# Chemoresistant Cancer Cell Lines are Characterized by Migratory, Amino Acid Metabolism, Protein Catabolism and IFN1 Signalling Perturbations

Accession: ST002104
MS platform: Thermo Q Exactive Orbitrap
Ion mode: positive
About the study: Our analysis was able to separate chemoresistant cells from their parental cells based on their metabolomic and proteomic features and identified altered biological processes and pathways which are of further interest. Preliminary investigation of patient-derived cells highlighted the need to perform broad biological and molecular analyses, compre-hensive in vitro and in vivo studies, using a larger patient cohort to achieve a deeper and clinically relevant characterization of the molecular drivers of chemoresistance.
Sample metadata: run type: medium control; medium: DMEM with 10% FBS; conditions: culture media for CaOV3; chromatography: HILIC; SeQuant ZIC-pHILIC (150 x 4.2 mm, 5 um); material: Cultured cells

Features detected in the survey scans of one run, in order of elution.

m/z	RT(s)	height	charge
130.013	608	8.8e5	-
262.091	608	7.7e5	-
186.124	609	1.1e6	-
472.176	609	7.3e5	-
261.134	609	5.4e5	-
512.107	610	5.6e5	-
244.263	611	1.1e6	-
138.122	612	1.3e6	-
258.108	612	1.1e6	-
344.192	612	9.9e5	-
235.926	612	9.4e5	-
259.107	612	9.4e5	-
453.153	613	1.8e6	-
132.046	613	1.5e6	-
132.131	613	1.2e6	-
325.113	613	9.2e5	-
326.108	614	2.6e6	-
312.111	614	2.1e6	-
454.153	614	2.0e6	-
351.119	614	1.1e6	-
460.232	615	1.7e6	-
237.048	615	1.6e6	-
475.136	615	9.5e5	-
455.205	616	2.3e6	1
231.074	616	8.3e5	-
88.076	616	5.4e5	-
329.137	617	3.3e6	-
455.154	617	1.4e6	-
263.196	617	1.3e6	-
205.127	617	1.2e6	-
268.162	617	1.2e6	-
86.099	617	1.0e6	-
456.151	617	1.0e6	-
103.959	617	7.3e5	-
475.325	618	2.8e6	-
235.050	618	2.7e6	-
138.116	618	1.9e6	-
701.492	618	1.6e6	-
514.313	618	7.4e5	-
584.437	619	1.9e6	1
